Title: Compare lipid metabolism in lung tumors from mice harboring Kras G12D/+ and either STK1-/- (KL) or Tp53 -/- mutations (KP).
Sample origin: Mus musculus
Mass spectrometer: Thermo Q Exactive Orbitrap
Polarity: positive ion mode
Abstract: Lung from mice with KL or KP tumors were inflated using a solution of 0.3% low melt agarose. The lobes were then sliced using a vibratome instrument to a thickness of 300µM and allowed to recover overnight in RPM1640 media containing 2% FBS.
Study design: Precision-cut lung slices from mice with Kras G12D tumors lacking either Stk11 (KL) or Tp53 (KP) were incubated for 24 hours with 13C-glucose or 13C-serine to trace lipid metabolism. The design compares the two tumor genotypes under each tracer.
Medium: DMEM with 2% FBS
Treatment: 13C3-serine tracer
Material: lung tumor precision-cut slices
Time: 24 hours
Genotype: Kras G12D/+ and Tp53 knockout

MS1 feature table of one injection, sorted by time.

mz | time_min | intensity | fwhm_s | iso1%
956.857 | 15.59 | 2.4e6 | 34 | -
591.571 | 15.59 | 1.8e6 | 7 | -
748.696 | 15.59 | 1.3e6 | 24 | -
521.456 | 15.60 | 6.8e5 | 19 | -
680.682 | 15.62 | 6.6e6 | 6 | 36
828.744 | 15.62 | 3.7e6 | 16 | -
626.608 | 15.62 | 3.0e6 | 8 | 45
858.751 | 15.62 | 1.9e6 | 16 | -
609.581 | 15.62 | 1.9e6 | 8 | -
749.699 | 15.62 | 9.9e5 | 14 | -
914.671 | 15.62 | 8.1e5 | 15 | -
592.574 | 15.62 | 7.3e5 | 8 | -
860.733 | 15.62 | 6.9e5 | 14 | -
947.771 | 15.62 | 6.4e5 | 15 | -
955.851 | 15.63 | 5.3e6 | 31 | -
821.732 | 15.63 | 3.1e6 | 23 | 20
878.759 | 15.63 | 2.4e6 | 16 | -
987.913 | 15.63 | 2.4e6 | 57 | 43
682.597 | 15.63 | 2.0e6 | 8 | 56
1004.863 | 15.63 | 1.6e6 | 28 | -
839.653 | 15.63 | 8.1e5 | 12 | -
960.803 | 15.63 | 8.0e5 | 21 | -
1008.877 | 15.63 | 6.8e5 | 22 | -
1055.297 | 15.64 | 3.8e6 | 6 | 85
1054.296 | 15.64 | 3.6e6 | 6 | -
982.881 | 15.64 | 2.8e6 | 41 | -
896.751 | 15.64 | 2.5e6 | 11 | 49
1517.021 | 15.64 | 9.0e5 | 7 | 72
971.772 | 15.64 | 8.1e5 | 20 | -
913.667 | 15.65 | 1.3e6 | 14 | -
716.618 | 15.65 | 7.1e5 | 12 | 64
897.693 | 15.66 | 4.6e6 | 30 | -
909.788 | 15.66 | 1.4e6 | 29 | -
889.762 | 15.66 | 1.2e6 | 17 | -
686.641 | 15.66 | 1.1e6 | 7 | 66
830.750 | 15.66 | 6.8e5 | 15 | -
879.763 | 15.68 | 1.5e6 | 18 | -
780.707 | 15.69 | 3.1e6 | 23 | -
823.678 | 15.69 | 3.0e6 | 20 | 56
935.826 | 15.70 | 1.8e6 | 41 | -
915.799 | 15.70 | 8.5e5 | 18 | -
890.765 | 15.70 | 6.7e5 | 20 | -
622.649 | 15.70 | 6.7e5 | 5 | -
898.697 | 15.71 | 2.7e6 | 29 | 34
910.786 | 15.71 | 2.5e6 | 31 | -
829.747 | 15.71 | 2.0e6 | 15 | -
697.589 | 15.71 | 1.8e6 | 13 | 54
986.910 | 15.72 | 3.3e6 | 62 | -
781.710 | 15.72 | 1.9e6 | 13 | 29
659.597 | 15.73 | 9.3e5 | 10 | -
954.758 | 15.73 | 8.2e5 | 19 | -
913.795 | 15.73 | 3.3e6 | 20 | -
695.639 | 15.73 | 9.1e5 | 8 | 36
837.547 | 15.73 | 6.5e5 | 33 | -
672.665 | 15.74 | 1.3e6 | 6 | 45
906.794 | 15.75 | 1.3e6 | 18 | -
978.760 | 15.75 | 6.3e5 | 25 | -
623.503 | 15.76 | 7.0e5 | 9 | -
855.726 | 15.77 | 1.8e6 | 14 | -
690.675 | 15.77 | 1.6e6 | 7 | 47
923.709 | 15.77 | 1.0e6 | 10 | -
942.847 | 15.78 | 6.8e5 | 14 | -
981.770 | 15.79 | 8.8e5 | 9 | -
978.822 | 15.80 | 2.4e6 | 20 | -
914.798 | 15.80 | 2.1e6 | 16 | -
921.762 | 15.80 | 1.9e6 | 12 | -
954.821 | 15.80 | 1.3e6 | 14 | -
1495.028 | 15.80 | 6.5e5 | 10 | -
896.709 | 15.80 | 3.6e6 | 21 | -
882.741 | 15.80 | 3.3e6 | 18 | -
744.656 | 15.80 | 1.8e6 | 19 | -
860.710 | 15.80 | 1.0e6 | 10 | 49
897.852 | 15.82 | 8.5e5 | 6 | -
814.670 | 15.82 | 7.9e5 | 7 | 58
799.680 | 15.82 | 6.3e5 | 5 | -
743.652 | 15.83 | 6.0e6 | 17 | -
977.817 | 15.83 | 5.5e6 | 19 | -
911.788 | 15.83 | 1.6e6 | 23 | -
883.744 | 15.83 | 7.9e5 | 15 | -
953.756 | 15.83 | 7.9e5 | 24 | -
859.756 | 15.83 | 7.5e5 | 12 | -
953.817 | 15.84 | 3.4e6 | 49 | -
932.758 | 15.84 | 1.6e6 | 29 | -
937.836 | 15.84 | 1.5e6 | 25 | -
979.826 | 15.84 | 8.6e5 | 14 | 38
1736.474 | 15.84 | 8.3e5 | 8 | -
919.806 | 15.84 | 7.0e5 | 18 | -
601.519 | 15.85 | 7.0e6 | 9 | 52
917.802 | 15.85 | 1.8e6 | 16 | -
980.766 | 15.85 | 1.3e6 | 17 | -
944.717 | 15.85 | 8.7e5 | 7 | -
1734.529 | 15.85 | 8.3e5 | 8 | -
896.850 | 15.85 | 7.7e5 | 12 | -
977.757 | 15.85 | 7.0e5 | 18 | -
1730.516 | 15.85 | 6.2e5 | 15 | -
999.811 | 15.86 | 5.4e6 | 17 | 58
1018.776 | 15.86 | 4.4e6 | 12 | -
1473.976 | 15.86 | 4.3e6 | 11 | 92
897.713 | 15.86 | 1.8e6 | 16 | -
762.600 | 15.86 | 6.5e5 | 7 | -
1455.004 | 15.87 | 1.5e6 | 8 | 33
708.613 | 15.87 | 1.6e6 | 14 | 55
943.715 | 15.87 | 1.3e6 | 20 | -
1022.728 | 15.87 | 8.7e5 | 13 | 51
1733.526 | 15.87 | 6.5e5 | 8 | -
997.804 | 15.88 | 5.1e6 | 18 | -
881.799 | 15.88 | 4.2e6 | 17 | -
929.814 | 15.88 | 3.7e6 | 21 | -
928.744 | 15.88 | 3.2e6 | 27 | -
879.731 | 15.88 | 2.4e6 | 22 | -
893.698 | 15.88 | 2.1e6 | 23 | 68
905.792 | 15.88 | 1.9e6 | 16 | -
1019.779 | 15.89 | 1.3e6 | 11 | -
895.846 | 15.89 | 8.1e5 | 17 | -
870.767 | 15.90 | 1.1e6 | 6 | 41
1731.520 | 15.90 | 9.2e5 | 12 | -
940.871 | 15.90 | 8.1e5 | 16 | -
810.718 | 15.90 | 7.9e5 | 9 | 60
894.843 | 15.90 | 7.3e5 | 9 | -
856.715 | 15.91 | 6.4e5 | 8 | -
890.741 | 15.92 | 1.5e6 | 8 | 74
850.749 | 15.92 | 1.5e6 | 6 | -
930.816 | 15.92 | 1.0e6 | 21 | -
903.782 | 15.92 | 9.4e5 | 8 | -
918.804 | 15.92 | 9.0e5 | 13 | -
967.817 | 15.92 | 8.7e5 | 15 | -
1031.882 | 15.92 | 7.8e5 | 18 | 46
996.801 | 15.93 | 7.3e6 | 17 | -
868.760 | 15.93 | 5.2e6 | 7 | 58
880.795 | 15.93 | 4.2e6 | 18 | -
882.803 | 15.93 | 4.0e6 | 18 | -
824.655 | 15.93 | 2.0e6 | 8 | 58
1021.724 | 15.93 | 1.1e6 | 12 | -
602.512 | 15.93 | 7.6e5 | 21 | -
847.678 | 15.94 | 1.5e6 | 13 | -
891.834 | 15.94 | 1.5e6 | 20 | -
934.851 | 15.94 | 1.3e6 | 18 | -
898.856 | 15.94 | 6.8e5 | 13 | 76
883.806 | 15.94 | 4.6e6 | 19 | -
933.822 | 15.94 | 1.4e6 | 25 | -
902.779 | 15.94 | 9.6e5 | 7 | -
932.819 | 15.94 | 8.6e5 | 20 | -
652.623 | 15.95 | 8.8e5 | 6 | -
938.838 | 15.96 | 7.7e5 | 12 | -
893.839 | 15.97 | 1.1e6 | 17 | -
892.836 | 15.97 | 1.1e6 | 19 | -
845.733 | 15.98 | 1.6e6 | 6 | -
939.842 | 15.98 | 7.8e5 | 20 | -
932.844 | 15.99 | 5.5e6 | 24 | 49
887.822 | 15.99 | 4.2e6 | 38 | 51
848.682 | 15.99 | 8.5e5 | 6 | -
927.741 | 16.00 | 4.9e6 | 29 | -
878.759 | 16.00 | 1.5e6 | 12 | -
931.816 | 16.00 | 1.4e6 | 14 | -
580.529 | 16.00 | 9.5e5 | 28 | -
886.749 | 16.00 | 9.1e5 | 9 | -
762.600 | 16.00 | 8.1e5 | 3 | -
941.875 | 16.00 | 6.8e5 | 12 | 91
934.790 | 16.01 | 9.9e5 | 17 | -
681.637 | 16.03 | 1.0e6 | 16 | 57
1419.006 | 16.03 | 9.2e5 | 10 | -
955.805 | 16.03 | 8.7e5 | 19 | -
1030.879 | 16.03 | 7.9e5 | 23 | -
720.649 | 16.04 | 1.7e6 | 10 | -
933.788 | 16.04 | 1.5e6 | 15 | -
936.799 | 16.04 | 9.3e5 | 12 | -
1706.516 | 16.04 | 7.5e5 | 8 | 107
832.715 | 16.04 | 7.0e5 | 13 | 63
929.749 | 16.05 | 1.5e6 | 23 | -
780.743 | 16.05 | 7.5e5 | 10 | 67
935.793 | 16.05 | 6.9e5 | 10 | -
1401.979 | 16.05 | 6.2e5 | 12 | 97
875.656 | 16.06 | 7.7e5 | 25 | -
768.707 | 16.07 | 1.3e6 | 12 | 58
721.653 | 16.07 | 9.3e5 | 9 | -
750.712 | 16.07 | 4.1e6 | 27 | 64
834.718 | 16.07 | 1.5e6 | 8 | 55
912.765 | 16.07 | 1.0e6 | 9 | -
890.832 | 16.09 | 1.7e6 | 32 | -
799.681 | 16.09 | 6.7e5 | 8 | -
947.708 | 16.10 | 4.7e6 | 12 | -
857.768 | 16.10 | 2.0e6 | 16 | -
864.763 | 16.10 | 1.0e6 | 6 | -
892.775 | 16.10 | 7.1e5 | 8 | -
680.633 | 16.11 | 2.2e6 | 15 | -
963.683 | 16.11 | 1.4e6 | 9 | 60
1420.009 | 16.11 | 8.3e5 | 12 | -
734.629 | 16.11 | 7.8e5 | 14 | -
1478.010 | 16.12 | 4.3e6 | 7 | 88
896.756 | 16.12 | 3.8e6 | 15 | 45
666.675 | 16.12 | 3.3e6 | 7 | 66
866.799 | 16.12 | 6.7e5 | 5 | -
886.818 | 16.13 | 5.5e6 | 54 | -
1495.037 | 16.13 | 5.3e6 | 8 | 98
948.712 | 16.13 | 3.4e6 | 14 | 37
627.534 | 16.13 | 3.3e6 | 8 | 48
889.829 | 16.13 | 2.7e6 | 40 | -
1499.992 | 16.13 | 2.5e6 | 7 | 75
804.743 | 16.13 | 1.2e6 | 16 | 60
858.772 | 16.13 | 9.6e5 | 13 | 56
899.763 | 16.13 | 8.0e5 | 12 | -
871.746 | 16.14 | 4.2e6 | 18 | -
890.798 | 16.14 | 2.2e6 | 21 | -
863.785 | 16.14 | 6.5e5 | 3 | -
749.546 | 16.14 | 7.0e5 | 8 | -
699.595 | 16.15 | 1.6e6 | 7 | 52
625.519 | 16.15 | 6.8e5 | 32 | -
744.592 | 16.16 | 6.0e6 | 7 | 55
727.565 | 16.16 | 5.2e6 | 7 | 52
856.764 | 16.16 | 1.9e6 | 19 | -
564.543 | 16.17 | 9.8e5 | 35 | -
1692.489 | 16.17 | 6.9e5 | 14 | -
752.718 | 16.18 | 8.2e5 | 17 | -
819.778 | 16.19 | 1.2e6 | 28 | -
859.713 | 16.19 | 1.1e6 | 18 | -
509.492 | 16.19 | 7.4e5 | 21 | -
898.748 | 16.19 | 7.0e5 | 14 | -
994.329 | 16.19 | 6.5e5 | 6 | -
887.788 | 16.20 | 2.6e6 | 25 | 53
563.539 | 16.20 | 2.3e6 | 32 | -
576.506 | 16.20 | 2.2e6 | 19 | 31
837.736 | 16.20 | 8.6e5 | 17 | -
995.329 | 16.20 | 7.3e5 | 5 | -
889.795 | 16.21 | 3.7e6 | 25 | -
878.871 | 16.21 | 7.9e5 | 14 | -
856.795 | 16.21 | 7.4e6 | 19 | -
873.693 | 16.21 | 7.0e6 | 18 | 58
872.709 | 16.21 | 4.8e6 | 18 | -
869.838 | 16.21 | 3.2e6 | 18 | -
871.846 | 16.21 | 3.1e6 | 15 | -
875.859 | 16.21 | 2.5e6 | 17 | -
893.800 | 16.21 | 1.8e6 | 23 | 62
1690.483 | 16.21 | 1.4e6 | 15 | -
836.734 | 16.21 | 8.6e5 | 10 | -
1025.897 | 16.21 | 6.2e5 | 20 | -
886.785 | 16.22 | 4.3e6 | 21 | -
873.853 | 16.22 | 3.0e6 | 17 | -
555.516 | 16.22 | 1.1e6 | 16 | 27
888.765 | 16.22 | 1.1e6 | 9 | -
862.784 | 16.22 | 7.9e5 | 5 | 84
910.761 | 16.22 | 7.1e5 | 3 | -
716.617 | 16.22 | 7.1e5 | 8 | 61
815.553 | 16.22 | 6.9e5 | 11 | -
871.762 | 16.23 | 5.4e6 | 13 | -
869.698 | 16.23 | 2.8e6 | 18 | 64
1688.475 | 16.23 | 1.5e6 | 14 | -
891.800 | 16.23 | 9.3e5 | 21 | -
578.513 | 16.24 | 6.2e6 | 17 | 39
1682.516 | 16.24 | 2.9e6 | 15 | 106
873.712 | 16.24 | 1.9e6 | 19 | -
889.668 | 16.24 | 1.7e6 | 15 | 62
876.862 | 16.24 | 1.3e6 | 17 | -
870.843 | 16.25 | 1.8e6 | 17 | -
1534.404 | 16.25 | 1.7e6 | 6 | 77
877.865 | 16.25 | 1.5e6 | 15 | -
1687.533 | 16.25 | 1.4e6 | 14 | -
1680.509 | 16.25 | 1.2e6 | 14 | -
1687.471 | 16.26 | 1.3e6 | 13 | -
1512.421 | 16.26 | 1.3e6 | 6 | 86
642.653 | 16.26 | 1.2e6 | 8 | 65
1531.393 | 16.26 | 1.1e6 | 7 | 118
879.873 | 16.26 | 9.7e5 | 18 | -
1356.344 | 16.26 | 7.6e5 | 5 | 78
700.657 | 16.27 | 4.0e6 | 8 | 43
551.503 | 16.27 | 3.0e6 | 23 | 43
882.792 | 16.27 | 2.6e6 | 8 | -
868.835 | 16.27 | 2.3e6 | 18 | -
979.831 | 16.27 | 9.8e5 | 18 | -
737.723 | 16.27 | 7.1e5 | 8 | -
1685.464 | 16.27 | 6.2e5 | 15 | -
874.857 | 16.28 | 1.7e6 | 17 | -
1679.505 | 16.28 | 1.1e6 | 16 | -
1509.413 | 16.28 | 6.3e5 | 8 | -
858.741 | 16.28 | 3.0e6 | 21 | -
663.674 | 16.28 | 2.8e6 | 9 | -
872.849 | 16.28 | 2.1e6 | 18 | -
1688.535 | 16.29 | 7.0e5 | 16 | -
830.723 | 16.30 | 4.8e6 | 13 | 58
984.877 | 16.30 | 1.3e6 | 17 | -
864.823 | 16.31 | 6.7e6 | 19 | -
575.503 | 16.31 | 5.6e6 | 19 | -
1691.485 | 16.31 | 1.3e6 | 14 | -
554.513 | 16.32 | 3.4e6 | 18 | -
1684.523 | 16.32 | 2.1e6 | 13 | 117
813.765 | 16.32 | 1.6e6 | 16 | -
840.819 | 16.32 | 1.2e6 | 27 | -
895.805 | 16.32 | 9.0e5 | 11 | -
1689.478 | 16.32 | 8.7e5 | 17 | -
570.524 | 16.32 | 7.4e5 | 8 | -
986.883 | 16.32 | 6.6e5 | 15 | -
1445.021 | 16.33 | 2.2e6 | 17 | 90
871.703 | 16.33 | 9.9e5 | 6 | -
1681.513 | 16.33 | 8.5e5 | 16 | -
923.837 | 16.33 | 6.3e5 | 13 | -
1452.994 | 16.33 | 6.2e5 | 9 | -
537.524 | 16.34 | 1.7e6 | 32 | -
929.756 | 16.34 | 1.2e6 | 9 | -
955.757 | 16.34 | 9.9e5 | 10 | -
811.756 | 16.34 | 8.0e5 | 8 | 32
622.649 | 16.35 | 7.5e5 | 7 | -
839.816 | 16.35 | 2.2e6 | 36 | -
687.684 | 16.35 | 1.3e6 | 6 | -
704.691 | 16.36 | 2.9e6 | 7 | 62
1052.917 | 16.36 | 2.7e6 | 16 | -
686.680 | 16.36 | 1.7e6 | 7 | -
1449.976 | 16.36 | 1.3e6 | 9 | 67
810.755 | 16.36 | 1.2e6 | 12 | -
933.731 | 16.36 | 9.8e5 | 14 | -
814.768 | 16.36 | 9.0e5 | 15 | -
538.527 | 16.36 | 7.7e5 | 15 | -
866.768 | 16.36 | 7.1e5 | 10 | 66
985.880 | 16.37 | 9.7e5 | 22 | -
1042.786 | 16.37 | 9.1e5 | 13 | -
1447.028 | 16.38 | 8.5e5 | 19 | -
1427.995 | 16.39 | 1.8e6 | 10 | 94
840.783 | 16.39 | 6.9e5 | 17 | -
531.462 | 16.39 | 6.8e5 | 11 | -
1043.785 | 16.40 | 1.0e6 | 10 | -
942.805 | 16.40 | 9.5e5 | 4 | -
685.616 | 16.41 | 1.4e6 | 8 | -
917.876 | 16.41 | 7.5e5 | 29 | -
909.787 | 16.42 | 1.1e6 | 27 | -
934.734 | 16.42 | 6.7e5 | 13 | -
909.849 | 16.42 | 7.1e6 | 24 | 40
671.503 | 16.42 | 8.1e5 | 15 | -
1035.796 | 16.42 | 7.1e5 | 10 | 67
1051.913 | 16.43 | 3.1e6 | 16 | -
684.613 | 16.43 | 3.0e6 | 7 | -
1013.698 | 16.43 | 2.8e6 | 13 | 77
1005.865 | 16.43 | 1.1e6 | 15 | -
611.597 | 16.43 | 7.2e5 | 5 | -
589.516 | 16.43 | 6.9e5 | 7 | -
886.748 | 16.43 | 6.3e5 | 11 | -
939.684 | 16.44 | 2.1e6 | 26 | 69
1022.779 | 16.44 | 1.7e6 | 10 | -
941.803 | 16.44 | 1.1e6 | 7 | -
1053.920 | 16.44 | 1.0e6 | 14 | 28
858.694 | 16.44 | 8.4e5 | 10 | -
931.784 | 16.44 | 7.7e5 | 9 | -
746.664 | 16.44 | 6.7e5 | 10 | -
949.767 | 16.44 | 6.5e5 | 10 | -
1034.790 | 16.45 | 1.2e6 | 10 | -
919.883 | 16.45 | 1.1e6 | 17 | -
1032.894 | 16.46 | 6.5e5 | 13 | -
1023.782 | 16.47 | 1.2e6 | 10 | 40
911.855 | 16.47 | 1.2e6 | 26 | 49
921.888 | 16.47 | 8.0e5 | 16 | -
913.796 | 16.48 | 2.0e6 | 23 | -
874.749 | 16.48 | 9.3e5 | 19 | 53
916.843 | 16.49 | 1.3e6 | 17 | -
547.472 | 16.49 | 1.1e6 | 16 | 38
937.805 | 16.49 | 8.1e5 | 21 | -
963.684 | 16.49 | 7.6e5 | 13 | -
922.862 | 16.49 | 6.3e5 | 22 | -
939.811 | 16.50 | 1.1e6 | 21 | -
827.712 | 16.50 | 9.0e5 | 17 | -
920.884 | 16.50 | 8.5e5 | 12 | -
862.750 | 16.51 | 1.8e6 | 12 | -
910.788 | 16.51 | 1.5e6 | 22 | -
914.801 | 16.51 | 1.3e6 | 19 | -
916.872 | 16.51 | 7.7e5 | 6 | -
913.833 | 16.52 | 7.0e6 | 25 | -
601.519 | 16.52 | 6.4e6 | 10 | 48
947.709 | 16.52 | 3.2e6 | 13 | 77
565.555 | 16.52 | 1.3e6 | 28 | -
917.848 | 16.52 | 1.1e6 | 13 | -
916.780 | 16.52 | 1.0e6 | 20 | 49
1479.005 | 16.52 | 6.6e5 | 9 | -
1471.037 | 16.53 | 6.0e6 | 12 | 95
1454.011 | 16.53 | 5.2e6 | 10 | 97
849.694 | 16.53 | 5.1e6 | 18 | 59
807.726 | 16.53 | 4.6e6 | 16 | -
1475.993 | 16.53 | 2.8e6 | 11 | 82
948.764 | 16.53 | 9.2e5 | 12 | -
925.871 | 16.53 | 8.4e5 | 18 | 56
1152.856 | 16.53 | 6.7e5 | 7 | 68
964.686 | 16.53 | 6.6e5 | 9 | -
865.667 | 16.54 | 1.4e6 | 14 | 70
863.751 | 16.55 | 1.3e6 | 14 | -
921.862 | 16.55 | 9.1e5 | 17 | -
1457.020 | 16.55 | 8.7e5 | 10 | -
1473.044 | 16.55 | 3.1e6 | 10 | 42
808.728 | 16.55 | 1.3e6 | 17 | -
603.535 | 16.55 | 1.0e6 | 30 | -
912.829 | 16.58 | 5.7e6 | 25 | -
907.816 | 16.58 | 1.8e6 | 15 | -
1129.316 | 16.59 | 4.3e6 | 7 | 92
923.868 | 16.59 | 8.7e5 | 18 | -
1128.316 | 16.60 | 3.7e6 | 8 | -
905.809 | 16.61 | 3.5e6 | 16 | 41
884.770 | 16.61 | 9.5e5 | 13 | -
932.810 | 16.61 | 9.2e5 | 14 | -
670.634 | 16.61 | 6.5e5 | 5 | -
911.789 | 16.61 | 6.5e5 | 22 | -
914.836 | 16.62 | 3.6e6 | 21 | 73
909.822 | 16.62 | 2.8e6 | 18 | -
773.662 | 16.62 | 1.8e6 | 10 | 60
955.764 | 16.62 | 7.6e5 | 11 | -
922.765 | 16.62 | 2.8e6 | 24 | -
523.472 | 16.62 | 1.4e6 | 7 | -
